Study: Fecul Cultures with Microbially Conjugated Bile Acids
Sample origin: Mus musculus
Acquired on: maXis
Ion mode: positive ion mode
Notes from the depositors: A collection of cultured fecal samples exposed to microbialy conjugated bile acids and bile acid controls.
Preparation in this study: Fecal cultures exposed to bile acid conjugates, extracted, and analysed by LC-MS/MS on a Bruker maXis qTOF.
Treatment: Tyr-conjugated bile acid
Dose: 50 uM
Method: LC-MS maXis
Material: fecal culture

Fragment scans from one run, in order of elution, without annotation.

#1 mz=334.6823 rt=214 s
#, Peak m/z, int
1, 201.1216, 100.0
2, 212.1007, 53.1
3, 184.1036, 41.2
4, 229.1518, 33.3
5, 167.0800, 25.3
6, 156.1007, 24.7
7, 195.0749, 15.1
8, 141.1001, 14.6
9, 202.1251, 12.4
10, 239.1343, 10.2
11, 309.1393, 9.9
12, 264.1306, 9.9
13, 183.1456, 9.8
14, 230.1548, 8.2
15, 125.0700, 6.4
16, 213.1023, 6.0
17, 229.1198, 6.0
18, 267.1337, 5.7
19, 185.1098, 5.7
20, 86.0962, 5.1
21, 183.1084, 5.1
22, 196.0768, 4.8
23, 166.0814, 4.5
24, 138.0891, 4.5
25, 133.0605, 4.5
26, 139.0840, 4.5
27, 178.0478, 4.0
28, 132.1028, 3.6
29, 168.0850, 3.4
30, 114.0881, 3.3
31, 258.1398, 3.1
32, 263.1378, 3.0
33, 136.0748, 2.9
34, 115.0925, 2.7
35, 151.0836, 2.7
36, 213.0787, 2.6

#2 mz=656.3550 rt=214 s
#, Peak m/z, int
1, 292.1279, 100.0
2, 136.0748, 71.3
3, 427.2513, 59.8
4, 243.1686, 45.9
5, 421.1672, 39.6
6, 582.3302, 22.9
7, 583.3401, 20.8
8, 275.1017, 19.5
9, 181.0943, 18.4
10, 230.1097, 17.7
11, 116.0671, 16.0
12, 244.1637, 15.4
13, 245.1040, 14.3
14, 258.1089, 14.2
15, 244.1265, 13.0
16, 446.2755, 12.7
17, 293.1309, 12.5
18, 428.2637, 12.3
19, 209.0914, 12.1
20, 169.1336, 11.9
21, 233.1415, 11.3
22, 244.0947, 11.2
23, 656.3589, 11.2
24, 86.0894, 10.5
25, 264.1273, 10.5
26, 617.2909, 10.3
27, 391.1899, 10.2
28, 326.2056, 10.0
29, 525.3069, 9.9
30, 173.0921, 9.8
31, 371.1912, 9.6
32, 280.1617, 9.5
33, 228.1359, 9.4
34, 429.2532, 9.3
35, 643.3008, 8.9
36, 245.1439, 8.6

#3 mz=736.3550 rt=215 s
#, Peak m/z, int
1, 736.3561, 100.0
2, 263.1368, 75.6
3, 231.0950, 12.0
4, 400.1935, 11.6
5, 264.1400, 11.2
6, 346.1188, 7.2
7, 203.0997, 6.8
8, 734.3572, 6.0
9, 475.1693, 5.9
10, 641.3777, 4.3
11, 244.1266, 4.0
12, 621.3026, 3.3
13, 588.2468, 3.2
14, 563.7830, 3.0
15, 605.2800, 3.0
16, 440.2626, 3.0
17, 401.1963, 2.8
18, 514.2874, 2.8
19, 297.1059, 2.8
20, 229.1542, 2.7
21, 272.1195, 2.6
22, 315.0822, 2.6
23, 217.0799, 2.6
24, 457.1551, 2.5
25, 513.2687, 2.5
26, 140.0709, 2.3
27, 265.1409, 2.2
28, 589.2180, 2.2
29, 382.1869, 2.2
30, 717.3305, 2.0
31, 727.8400, 2.0
32, 694.9818, 2.0
33, 583.2789, 1.9
34, 716.3074, 1.9
35, 679.5861, 1.9
36, 728.8461, 1.9

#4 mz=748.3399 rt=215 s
#, Peak m/z, int
1, 415.2369, 100.0
2, 517.2383, 41.0
3, 183.1475, 32.6
4, 205.0985, 29.9
5, 416.2378, 25.2
6, 244.1276, 21.5
7, 300.1525, 18.5
8, 211.1414, 17.7
9, 748.3434, 17.3
10, 646.7887, 16.5
11, 157.1312, 14.2
12, 547.2645, 13.9
13, 518.2458, 12.9
14, 188.0685, 12.5
15, 299.1687, 12.1
16, 562.2635, 11.7
17, 328.2211, 11.4
18, 604.2289, 11.4
19, 256.0935, 11.1
20, 185.1267, 9.0
21, 746.3873, 8.9
22, 159.0940, 8.5
23, 388.1491, 8.5
24, 590.2563, 8.3
25, 541.2347, 7.7
26, 214.1205, 7.0
27, 739.8273, 7.0
28, 330.1445, 6.5
29, 646.3018, 6.5
30, 505.2476, 6.5
31, 615.2949, 6.3
32, 417.2356, 5.9
33, 115.0848, 5.8
34, 169.1308, 5.7
35, 217.0843, 5.7
36, 733.3224, 5.5

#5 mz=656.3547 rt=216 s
#, Peak m/z, int
1, 427.2529, 100.0
2, 243.1670, 56.0
3, 244.1278, 53.0
4, 428.2545, 34.1
5, 421.1679, 30.9
6, 292.1284, 29.5
7, 582.3408, 27.1
8, 326.1706, 23.1
9, 245.1295, 19.9
10, 422.1713, 18.3
11, 244.1694, 18.1
12, 654.3782, 16.7
13, 197.1191, 15.8
14, 429.2595, 15.3
15, 228.1313, 14.5
16, 181.0952, 14.4
17, 293.1335, 14.1
18, 245.1101, 13.8
19, 656.3483, 13.7
20, 357.1721, 12.7
21, 185.1661, 12.6
22, 251.1214, 12.5
23, 249.1239, 12.0
24, 354.1768, 11.8
25, 129.0983, 11.4
26, 227.1027, 11.3
27, 195.1122, 10.8
28, 489.2249, 10.6
29, 136.0732, 10.4
30, 229.1519, 9.8
31, 525.3005, 9.7
32, 284.1609, 9.6
33, 486.2523, 9.6
34, 155.0796, 9.5
35, 110.0678, 9.3
36, 173.1254, 9.2

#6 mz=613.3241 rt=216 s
#, Peak m/z, int
1, 217.1152, 100.0
2, 244.1280, 15.1
3, 185.1625, 14.1
4, 199.1070, 14.0
5, 213.1585, 13.0
6, 177.0974, 10.1
7, 129.1001, 9.1
8, 189.0843, 9.0
9, 160.0935, 8.4
10, 215.1358, 7.9
11, 257.1292, 7.8
12, 218.1125, 7.5
13, 245.1231, 7.4
14, 501.2299, 7.1
15, 214.1578, 6.5
16, 173.1275, 6.2
17, 243.1344, 6.0
18, 182.0802, 6.0
19, 167.0748, 5.8
20, 245.0678, 5.7
21, 117.0733, 5.6
22, 217.0762, 5.5
23, 256.1670, 5.3
24, 171.0718, 5.3
25, 342.2011, 5.3
26, 298.1283, 5.2
27, 200.1041, 5.1
28, 211.1425, 5.1
29, 132.1027, 5.0
30, 353.1140, 4.9
31, 191.0809, 4.8
32, 323.1660, 4.8
33, 171.1126, 4.7
34, 313.1393, 4.7
35, 104.0506, 4.6
36, 235.0896, 4.6

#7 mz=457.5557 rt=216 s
#, Peak m/z, int
1, 263.1359, 100.0
2, 181.0616, 37.4
3, 129.0979, 28.7
4, 102.0525, 26.2
5, 199.0726, 22.9
6, 245.0712, 22.5
7, 110.0696, 19.8
8, 139.0480, 18.6
9, 264.1451, 17.7
10, 227.0692, 17.1
11, 215.1346, 16.1
12, 217.0811, 15.2
13, 209.0521, 15.0
14, 217.1267, 14.0
15, 223.1567, 13.9
16, 400.1910, 12.7
17, 182.0454, 12.7
18, 246.0781, 12.2
19, 312.1471, 11.7
20, 197.1279, 11.1
21, 356.1190, 10.8
22, 226.1191, 10.6
23, 84.0402, 10.0
24, 224.1594, 9.7
25, 294.1744, 9.4
26, 226.1546, 9.2
27, 85.0474, 8.5
28, 171.0725, 8.5
29, 181.1279, 8.4
30, 242.1455, 8.1
31, 229.1542, 7.9
32, 245.1311, 7.8
33, 355.1524, 7.7
34, 169.0585, 7.6
35, 154.0480, 7.5
36, 356.0932, 7.5

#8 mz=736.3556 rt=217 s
#, Peak m/z, int
1, 736.3624, 100.0
2, 263.1381, 97.5
3, 231.0955, 20.3
4, 264.1383, 17.0
5, 475.1645, 13.4
6, 203.1008, 11.3
7, 400.1956, 7.8
8, 346.1217, 6.7
9, 641.3713, 5.9
10, 588.2692, 4.6
11, 734.3816, 4.5
12, 215.1406, 4.3
13, 476.1648, 4.0
14, 265.1416, 4.0
15, 570.2382, 3.7
16, 147.0762, 3.3
17, 622.3159, 3.2
18, 415.2319, 3.2
19, 621.3215, 3.2
20, 244.1310, 3.1
21, 136.0764, 3.1
22, 252.1521, 3.1
23, 714.3558, 3.1
24, 197.1358, 2.7
25, 717.3018, 2.7
26, 716.3044, 2.6
27, 674.3314, 2.6
28, 120.0632, 2.6
29, 564.2925, 2.6
30, 494.2944, 2.5
31, 213.1223, 2.5
32, 591.3076, 2.5
33, 601.2752, 2.4
34, 112.0492, 2.3
35, 251.1476, 2.3
36, 734.0247, 2.3

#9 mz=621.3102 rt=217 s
#, Peak m/z, int
1, 263.1367, 100.0
2, 217.0815, 22.0
3, 264.1417, 21.8
4, 621.3084, 20.9
5, 245.0787, 14.9
6, 244.1276, 10.6
7, 147.0712, 8.9
8, 488.2593, 8.1
9, 203.1006, 8.1
10, 185.0898, 7.6
11, 156.0739, 7.3
12, 240.0937, 7.3
13, 201.1238, 7.1
14, 120.0801, 6.6
15, 286.1388, 6.5
16, 358.1525, 6.4
17, 230.1130, 6.3
18, 619.2885, 6.1
19, 226.1182, 6.1
20, 277.1486, 5.8
21, 513.2733, 5.8
22, 181.0638, 5.6
23, 243.1677, 5.5
24, 102.0559, 5.5
25, 420.1891, 5.5
26, 175.1049, 5.2
27, 382.1911, 5.2
28, 203.1387, 5.1
29, 184.1076, 5.1
30, 129.0948, 5.0
31, 146.0604, 5.0
32, 101.0722, 4.9
33, 243.2108, 4.9
34, 265.1441, 4.9
35, 618.2859, 4.9
36, 187.0601, 4.8

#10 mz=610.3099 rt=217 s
#, Peak m/z, int
1, 185.1632, 100.0
2, 213.1595, 45.4
3, 219.1324, 31.0
4, 217.1165, 27.1
5, 136.0750, 11.1
6, 186.1746, 10.1
7, 429.2392, 10.0
8, 159.0876, 9.1
9, 220.1354, 7.5
10, 324.1532, 7.5
11, 228.1329, 7.1
12, 84.0803, 6.6
13, 342.1963, 6.6
14, 217.0894, 6.4
15, 133.0616, 6.2
16, 214.1578, 6.2
17, 333.1729, 6.2
18, 215.1443, 6.1
19, 263.1368, 6.1
20, 315.1618, 6.1
21, 172.0737, 5.9
22, 216.0954, 5.8
23, 173.0907, 5.7
24, 212.1028, 5.7
25, 411.2225, 5.6
26, 411.1886, 5.4
27, 304.1765, 5.3
28, 527.5602, 5.3
29, 428.2458, 5.2
30, 129.1004, 5.1
31, 244.1226, 5.0
32, 330.1639, 5.0
33, 118.0858, 4.9
34, 608.3267, 4.7
35, 261.1230, 4.7
36, 399.1849, 4.7

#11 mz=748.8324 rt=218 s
#, Peak m/z, int
1, 415.2311, 100.0
2, 205.0952, 36.4
3, 183.1466, 27.7
4, 748.8289, 26.8
5, 517.2336, 23.6
6, 256.0945, 21.5
7, 646.7864, 20.7
8, 416.2346, 20.3
9, 300.1509, 17.3
10, 185.1292, 14.1
11, 211.1411, 13.2
12, 389.1238, 13.2
13, 399.2243, 12.2
14, 431.2231, 11.7
15, 188.0678, 11.2
16, 528.2714, 11.1
17, 615.2923, 10.6
18, 476.1454, 10.0
19, 274.0964, 9.3
20, 214.1148, 8.9
21, 606.2080, 7.9
22, 633.2767, 7.9
23, 187.1087, 7.8
24, 632.7900, 7.8
25, 157.1306, 7.6
26, 221.0888, 7.6
27, 230.1109, 7.6
28, 417.2345, 7.1
29, 201.1208, 7.0
30, 203.0856, 6.9
31, 547.2548, 6.6
32, 746.3976, 6.4
33, 159.0850, 6.2
34, 263.1396, 6.1
35, 313.1451, 5.9
36, 648.3029, 5.8

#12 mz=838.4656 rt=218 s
#, Peak m/z, int
1, 838.4710, 100.0
2, 581.3621, 89.7
3, 567.3102, 55.2
4, 582.3612, 45.3
5, 437.2000, 40.7
6, 454.2283, 30.3
7, 624.3326, 27.7
8, 820.4585, 25.1
9, 169.1319, 24.1
10, 258.1103, 23.2
11, 385.2362, 22.4
12, 386.2557, 20.1
13, 215.1350, 20.0
14, 272.1591, 19.5
15, 197.1335, 17.9
16, 367.2290, 17.8
17, 550.2987, 17.2
18, 310.2032, 16.0
19, 625.3307, 15.9
20, 183.1446, 13.3
21, 607.3019, 13.1
22, 155.0798, 13.0
23, 355.1642, 13.0
24, 625.3674, 12.9
25, 198.1339, 10.9
26, 314.1361, 10.9
27, 821.4753, 10.8
28, 549.2842, 9.6
29, 214.1226, 9.3
30, 161.0890, 9.1
31, 188.0981, 8.4
32, 596.3510, 8.4
33, 438.2092, 8.1
34, 568.3177, 8.1
35, 792.3276, 8.1
36, 455.2339, 8.1

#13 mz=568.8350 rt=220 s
#, Peak m/z, int
1, 230.1110, 100.0
2, 226.1155, 16.3
3, 231.1117, 14.5
4, 468.2426, 12.5
5, 129.0975, 8.7
6, 213.1209, 8.7
7, 136.0732, 6.8
8, 244.1258, 6.8
9, 243.1451, 6.2
10, 213.0838, 6.0
11, 211.1401, 5.9
12, 219.0778, 5.7
13, 277.1535, 5.7
14, 245.1372, 5.6
15, 169.1333, 5.6
16, 191.0847, 5.5
17, 332.1618, 5.3
18, 339.1955, 4.7
19, 216.0972, 4.6
20, 245.0731, 4.5
21, 186.1134, 4.4
22, 268.1613, 4.4
23, 84.0425, 4.4
24, 268.1330, 4.2
25, 221.0961, 4.1
26, 134.0599, 3.9
27, 359.1517, 3.8
28, 378.7144, 3.7
29, 171.1138, 3.6
30, 476.2954, 3.6
31, 327.1832, 3.6
32, 101.0632, 3.6
33, 258.1121, 3.6
34, 233.1425, 3.5
35, 459.2713, 3.5
36, 133.0556, 3.5

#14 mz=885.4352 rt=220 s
#, Peak m/z, int
1, 885.4282, 100.0
2, 334.1765, 39.5
3, 147.0746, 34.5
4, 497.2390, 30.3
5, 610.3223, 28.5
6, 469.2436, 25.3
7, 276.1148, 23.4
8, 739.3609, 22.9
9, 389.1970, 22.0
10, 582.3258, 21.1
11, 258.1066, 15.4
12, 249.1576, 12.5
13, 609.2873, 11.5
14, 243.1329, 11.4
15, 611.3164, 11.4
16, 463.2174, 11.1
17, 576.3049, 11.0
18, 136.0740, 10.2
19, 867.4283, 10.0
20, 277.1504, 9.7
21, 711.3652, 9.2
22, 406.2009, 8.5
23, 335.1729, 8.2
24, 259.1054, 7.2
25, 626.2647, 6.8
26, 448.2532, 6.7
27, 345.2133, 6.4
28, 361.1757, 6.4
29, 447.2600, 6.4
30, 221.0807, 6.3
31, 740.3696, 5.8
32, 402.2359, 5.6
33, 122.0571, 5.5
34, 548.3054, 5.3
35, 203.1016, 5.1
36, 470.2478, 5.1

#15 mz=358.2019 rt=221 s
#, Peak m/z, int
1, 228.1322, 100.0
2, 244.0916, 69.4
3, 183.1113, 58.8
4, 86.0955, 57.9
5, 211.1082, 52.3
6, 216.0943, 38.1
7, 226.0808, 37.6
8, 200.1397, 33.0
9, 199.0698, 23.1
10, 181.0580, 19.8
11, 296.1935, 18.4
12, 296.0847, 17.2
13, 341.1060, 17.1
14, 184.1193, 16.9
15, 155.1184, 16.4
16, 340.1178, 14.2
17, 340.1425, 14.0
18, 312.1496, 13.8
19, 341.1318, 13.2
20, 229.1369, 12.3
21, 324.1897, 12.3
22, 198.0856, 12.0
23, 154.1549, 12.0
24, 323.1043, 12.0
25, 212.1098, 11.7
26, 245.1809, 11.7
27, 280.1263, 10.1
28, 304.1314, 10.1
29, 339.1624, 9.8
30, 295.1363, 9.3
31, 313.1056, 9.3
32, 294.1365, 8.8
33, 129.0645, 8.7
34, 282.0752, 8.7
35, 165.0993, 8.6
36, 261.0547, 8.1

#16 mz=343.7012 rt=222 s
#, Peak m/z, int
1, 214.1299, 100.0
2, 229.1564, 49.5
3, 197.1028, 46.0
4, 169.1078, 42.8
5, 112.0859, 34.8
6, 311.1822, 24.2
7, 157.1082, 20.6
8, 155.0818, 18.5
9, 186.1380, 17.4
10, 120.0796, 17.2
11, 127.0860, 17.0
12, 217.1381, 13.9
13, 183.1427, 12.5
14, 230.1591, 10.3
15, 115.0838, 8.6
16, 158.1087, 7.9
17, 274.1514, 7.7
18, 140.0789, 7.0
19, 235.1201, 6.9
20, 121.0663, 6.8
21, 170.1103, 6.3
22, 153.0938, 6.0
23, 156.0922, 5.7
24, 271.1608, 5.7
25, 252.1335, 5.4
26, 191.1263, 5.3
27, 219.1070, 5.2
28, 137.0792, 5.1
29, 224.1395, 5.0
30, 100.0566, 4.9
31, 232.1264, 4.8
32, 312.1772, 4.7
33, 136.0865, 4.7
34, 295.1947, 4.6
35, 92.9844, 4.5
36, 98.0576, 4.5

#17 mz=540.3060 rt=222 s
#, Peak m/z, int
1, 215.1368, 100.0
2, 200.1376, 40.8
3, 129.1006, 15.6
4, 228.1327, 13.0
5, 410.2340, 8.3
6, 120.0794, 8.2
7, 132.0997, 8.0
8, 308.1974, 7.8
9, 263.1375, 7.7
10, 110.0692, 7.2
11, 216.1393, 7.1
12, 115.0854, 6.8
13, 320.1699, 6.8
14, 244.1222, 6.6
15, 527.7526, 6.5
16, 316.1868, 6.4
17, 141.1006, 6.3
18, 331.1591, 6.3
19, 172.1099, 6.2
20, 382.2289, 6.0
21, 537.3190, 5.9
22, 195.1074, 5.7
23, 365.2031, 5.5
24, 223.1581, 5.4
25, 287.1310, 5.4
26, 229.1462, 5.3
27, 386.1717, 5.3
28, 350.1617, 5.2
29, 472.2411, 5.2
30, 129.0656, 4.9
31, 291.2345, 4.8
32, 173.1252, 4.8
33, 375.1953, 4.8
34, 102.0510, 4.7
35, 130.0796, 4.6
36, 184.1084, 4.5

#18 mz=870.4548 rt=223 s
#, Peak m/z, int
1, 415.2161, 100.0
2, 357.1750, 35.2
3, 416.2152, 29.0
4, 456.2392, 21.0
5, 147.0748, 18.1
6, 243.1348, 14.8
7, 417.2177, 9.7
8, 327.1944, 9.3
9, 199.1042, 8.5
10, 256.1173, 8.3
11, 186.1255, 8.0
12, 429.2560, 8.0
13, 148.0650, 7.9
14, 514.2799, 7.8
15, 847.2128, 7.8
16, 870.4649, 7.8
17, 215.1372, 7.3
18, 129.1007, 7.2
19, 127.0883, 7.1
20, 438.2341, 7.0
21, 376.1843, 6.7
22, 343.2333, 6.6
23, 358.1825, 6.6
24, 538.2684, 6.6
25, 244.1234, 6.3
26, 261.0902, 6.2
27, 457.2571, 6.2
28, 110.0702, 6.2
29, 276.1606, 6.2
30, 332.1822, 6.2
31, 227.0626, 6.1
32, 522.1202, 6.1
33, 633.1665, 6.1
34, 818.9069, 6.1
35, 359.1615, 6.0
36, 410.2444, 6.0

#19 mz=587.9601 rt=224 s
#, Peak m/z, int
1, 263.1361, 100.0
2, 279.1331, 13.7
3, 311.1380, 12.3
4, 283.1425, 11.0
5, 169.1315, 10.7
6, 264.1395, 9.7
7, 136.0753, 8.4
8, 197.1273, 7.8
9, 217.1299, 6.1
10, 378.1957, 6.1
11, 261.1196, 5.5
12, 244.1284, 4.8
13, 266.1590, 4.8
14, 120.0803, 4.6
15, 129.0989, 4.3
16, 326.1669, 4.2
17, 110.0726, 4.0
18, 474.1983, 3.9
19, 226.1541, 3.8
20, 379.6804, 3.6
21, 280.1307, 3.1
22, 209.0880, 3.1
23, 393.6779, 3.1
24, 284.1416, 2.8
25, 181.0966, 2.6
26, 166.0836, 2.6
27, 116.0685, 2.4
28, 392.1748, 2.3
29, 245.1336, 2.1
30, 243.1342, 2.1
31, 302.1744, 2.0

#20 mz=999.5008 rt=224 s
#, Peak m/z, int
1, 415.2156, 100.0
2, 585.2852, 35.5
3, 416.2216, 19.9
4, 586.2842, 17.9
5, 284.1223, 17.8
6, 417.2292, 8.0
7, 204.0846, 7.9
8, 456.2426, 7.8
9, 991.2219, 7.6
10, 229.1097, 7.2
11, 514.2961, 7.1
12, 259.0878, 6.5
13, 486.2178, 6.5
14, 997.0255, 6.3
15, 373.1776, 6.2
16, 568.2426, 5.9
17, 886.4474, 5.9
18, 245.1237, 5.8
19, 487.2282, 5.8
20, 155.0801, 5.7
21, 499.2737, 5.6
22, 187.1010, 5.5
23, 288.1544, 5.5
24, 230.1081, 5.3
25, 936.2385, 5.3
26, 153.0982, 5.3
27, 193.0883, 5.3
28, 339.1921, 5.2
29, 213.0868, 5.1
30, 944.4542, 5.1
31, 468.1849, 5.0
32, 371.1947, 4.8
33, 569.2469, 4.7
34, 929.2638, 4.7
35, 390.0258, 4.7
36, 910.3391, 4.6

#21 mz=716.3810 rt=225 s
#, Peak m/z, int
1, 359.1167, 100.0
2, 472.2015, 97.6
3, 228.1313, 84.8
4, 716.3846, 65.8
5, 455.1767, 56.6
6, 557.2941, 50.1
7, 183.1113, 47.4
8, 229.1167, 42.2
9, 200.1373, 42.1
10, 358.1574, 40.4
11, 427.1819, 37.5
12, 540.2656, 35.5
13, 585.2873, 34.4
14, 444.2063, 30.2
15, 245.0730, 29.1
16, 244.0900, 27.4
17, 473.2008, 26.7
18, 357.1732, 25.2
19, 360.1187, 20.2
20, 86.0949, 20.0
21, 586.2819, 19.4
22, 568.2648, 19.0
23, 340.1464, 18.9
24, 330.1653, 18.4
25, 199.0697, 17.4
26, 245.1842, 17.0
27, 409.1711, 15.4
28, 102.0518, 14.0
29, 312.1511, 13.6
30, 217.0784, 13.1
31, 558.2968, 12.1
32, 456.1797, 11.8
33, 341.2184, 11.7
34, 341.1804, 11.4
35, 359.2266, 11.1
36, 226.0810, 10.9

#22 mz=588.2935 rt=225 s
#, Peak m/z, int
1, 263.1367, 100.0
2, 264.1384, 16.5
3, 378.1986, 13.0
4, 209.0902, 10.8
5, 166.0845, 8.5
6, 169.1313, 8.3
7, 197.1254, 7.5
8, 326.1714, 7.0
9, 279.1319, 6.0
10, 266.1585, 5.9
11, 261.1210, 5.6
12, 110.0682, 5.1
13, 283.1440, 4.7
14, 311.1356, 4.6
15, 181.0942, 4.3
16, 136.0761, 4.2
17, 120.0806, 3.8
18, 129.1017, 3.8
19, 265.1461, 3.3
20, 217.1332, 3.2
21, 233.1277, 2.6
22, 379.6786, 2.6
23, 360.1923, 2.6
24, 226.1514, 2.5
25, 489.2351, 2.4
26, 374.1692, 2.4
27, 395.2018, 2.3
28, 248.1468, 2.3
29, 361.6940, 2.2
30, 379.2031, 2.2
31, 392.1768, 2.2
32, 393.6801, 2.2
33, 542.2319, 2.2
34, 320.1577, 2.1
35, 244.0898, 2.1
36, 213.1175, 2.1

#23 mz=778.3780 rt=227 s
#, Peak m/z, int
1, 244.1273, 100.0
2, 244.0911, 17.3
3, 778.3751, 12.0
4, 245.1314, 10.9
5, 147.0762, 10.1
6, 357.1797, 8.5
7, 182.0301, 8.2
8, 776.3716, 7.9
9, 260.1258, 7.4
10, 775.8335, 6.5
11, 187.1071, 6.3
12, 519.2890, 6.2
13, 136.0826, 6.1
14, 216.0949, 6.0
15, 204.0934, 5.8
16, 488.2546, 5.8
17, 461.1272, 5.5
18, 129.1013, 5.5
19, 301.1280, 5.4
20, 436.1954, 5.2
21, 326.1810, 5.1
22, 120.0775, 5.1
23, 218.1091, 5.0
24, 492.6978, 4.9
25, 229.1547, 4.8
26, 419.2235, 4.7
27, 201.0360, 4.7
28, 209.0889, 4.7
29, 196.0015, 4.6
30, 221.0880, 4.6
31, 203.0678, 4.5
32, 633.2591, 4.5
33, 447.1378, 4.5
34, 147.0477, 4.4
35, 229.0992, 4.4
36, 227.0927, 4.3

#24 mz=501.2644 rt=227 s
#, Peak m/z, int
1, 215.1366, 100.0
2, 272.1594, 35.7
3, 155.0784, 27.2
4, 292.1242, 25.9
5, 136.0740, 22.7
6, 197.1279, 16.5
7, 421.1693, 13.4
8, 230.1095, 12.1
9, 284.1224, 10.8
10, 127.0842, 9.9
11, 181.0930, 9.5
12, 86.0939, 8.9
13, 268.1560, 7.6
14, 169.1341, 7.4
15, 310.2175, 7.3
16, 293.1279, 7.2
17, 201.1213, 7.1
18, 205.0992, 6.8
19, 137.0774, 6.7
20, 254.1506, 6.7
21, 258.1054, 6.6
22, 404.1430, 6.5
23, 173.1237, 6.0
24, 308.1599, 5.6
25, 185.0895, 5.6
26, 132.1057, 5.5
27, 214.1535, 5.3
28, 326.1658, 5.3
29, 339.2293, 4.9
30, 226.1550, 4.9
31, 121.0802, 4.8
32, 221.0935, 4.5
33, 354.1565, 4.5
34, 422.1815, 4.5
35, 143.1158, 4.4
36, 231.0951, 4.3

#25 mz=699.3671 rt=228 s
#, Peak m/z, int
1, 415.2179, 100.0
2, 284.1230, 30.0
3, 416.2225, 20.8
4, 256.1274, 5.0
5, 397.2058, 4.7
6, 155.0809, 4.7
7, 243.1359, 4.6
8, 285.1244, 4.2
9, 514.2805, 4.0
10, 417.2321, 3.8
11, 261.1432, 3.6
12, 657.3303, 2.7
13, 318.1682, 2.7
14, 132.1009, 2.6
15, 699.3643, 2.4
16, 492.2609, 2.3

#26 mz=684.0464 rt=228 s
#, Peak m/z, int
1, 217.1155, 100.0
2, 213.1575, 20.8
3, 185.1621, 14.6
4, 327.2023, 11.3
5, 318.1608, 10.6
6, 218.1166, 8.7
7, 199.1069, 5.4
8, 312.1860, 4.1
9, 228.1301, 2.9
10, 528.3007, 2.7
11, 244.1283, 2.7
12, 201.1191, 2.3
13, 214.1594, 2.3
14, 159.0905, 2.2
15, 263.1343, 2.2
16, 300.1477, 2.0

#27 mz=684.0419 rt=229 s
#, Peak m/z, int
1, 217.1158, 100.0
2, 185.1626, 13.9
3, 218.1168, 13.5
4, 327.2034, 9.8
5, 213.1561, 8.6
6, 318.1654, 8.2
7, 199.1036, 4.8
8, 312.1883, 3.9
9, 214.1625, 3.7
10, 263.1384, 3.4
11, 205.1199, 3.3
12, 219.1204, 2.9
13, 116.0689, 2.4
14, 319.1620, 2.1
15, 284.1323, 2.0

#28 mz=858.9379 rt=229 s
#, Peak m/z, int
1, 647.2494, 100.0
2, 858.9482, 45.3
3, 648.2502, 33.3
4, 292.1611, 25.8
5, 348.1342, 20.0
6, 746.3000, 19.1
7, 475.2206, 15.7
8, 856.4357, 15.7
9, 201.0838, 14.0
10, 855.4434, 13.5
11, 391.2247, 11.0
12, 747.3350, 10.9
13, 263.1347, 10.4
14, 714.3888, 10.4
15, 214.1133, 9.5
16, 392.2292, 9.0
17, 649.2511, 8.9
18, 293.1684, 8.7
19, 616.2966, 8.2
20, 467.0005, 8.0
21, 243.1357, 7.9
22, 244.1230, 7.8
23, 230.1136, 7.5
24, 371.1533, 7.4
25, 279.1313, 7.0
26, 303.1702, 7.0
27, 775.1976, 6.9
28, 229.1503, 6.8
29, 435.1811, 6.8
30, 334.1331, 6.7
31, 468.2399, 6.6
32, 662.2766, 6.4
33, 173.0907, 6.3
34, 151.0575, 6.1
35, 392.1281, 6.1
36, 441.2063, 6.1

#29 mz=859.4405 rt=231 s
#, Peak m/z, int
1, 647.2469, 100.0
2, 859.4321, 72.0
3, 475.2173, 46.9
4, 391.2342, 33.5
5, 648.2519, 29.2
6, 259.0911, 18.6
7, 714.3764, 17.4
8, 746.3223, 15.6
9, 435.1725, 14.9
10, 292.1626, 11.7
11, 615.3065, 10.3
12, 729.4142, 8.9
13, 415.2300, 8.5
14, 277.0993, 8.4
15, 244.1251, 8.3
16, 341.1763, 7.6
17, 263.1292, 7.1
18, 857.4285, 7.0
19, 649.2412, 6.9
20, 392.2318, 6.4
21, 260.0929, 6.4
22, 348.1314, 6.4
23, 855.3521, 6.2
24, 264.1457, 6.1
25, 355.1491, 6.0
26, 313.1525, 6.0
27, 851.3683, 6.0
28, 818.9923, 5.5
29, 785.2214, 5.5
30, 819.9852, 5.5
31, 328.2110, 5.4
32, 219.0720, 5.3
33, 316.1329, 5.3
34, 603.3083, 5.2
35, 227.0974, 5.0
36, 500.1954, 5.0

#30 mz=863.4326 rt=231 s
#, Peak m/z, int
1, 475.2206, 100.0
2, 227.0986, 41.5
3, 647.2562, 36.2
4, 326.1694, 30.0
5, 389.2163, 27.1
6, 648.2595, 25.1
7, 714.3839, 21.8
8, 476.2262, 19.9
9, 353.1430, 16.3
10, 603.2834, 13.1
11, 428.2101, 12.9
12, 715.3683, 12.8
13, 259.0923, 11.7
14, 649.2599, 11.5
15, 390.2171, 10.9
16, 244.1227, 10.9
17, 680.4020, 10.2
18, 249.1234, 10.1
19, 615.3177, 10.1
20, 292.1624, 9.8
21, 437.1970, 9.8
22, 338.1332, 9.6
23, 233.1609, 9.3
24, 173.1277, 9.0
25, 477.2332, 8.8
26, 355.1628, 8.8
27, 300.1221, 8.7
28, 327.1824, 8.7
29, 341.1814, 8.6
30, 469.2529, 8.6
31, 224.0362, 8.1
32, 262.1593, 8.1
33, 263.1461, 8.0
34, 391.2227, 7.9
35, 409.2018, 7.6
36, 716.4131, 7.5
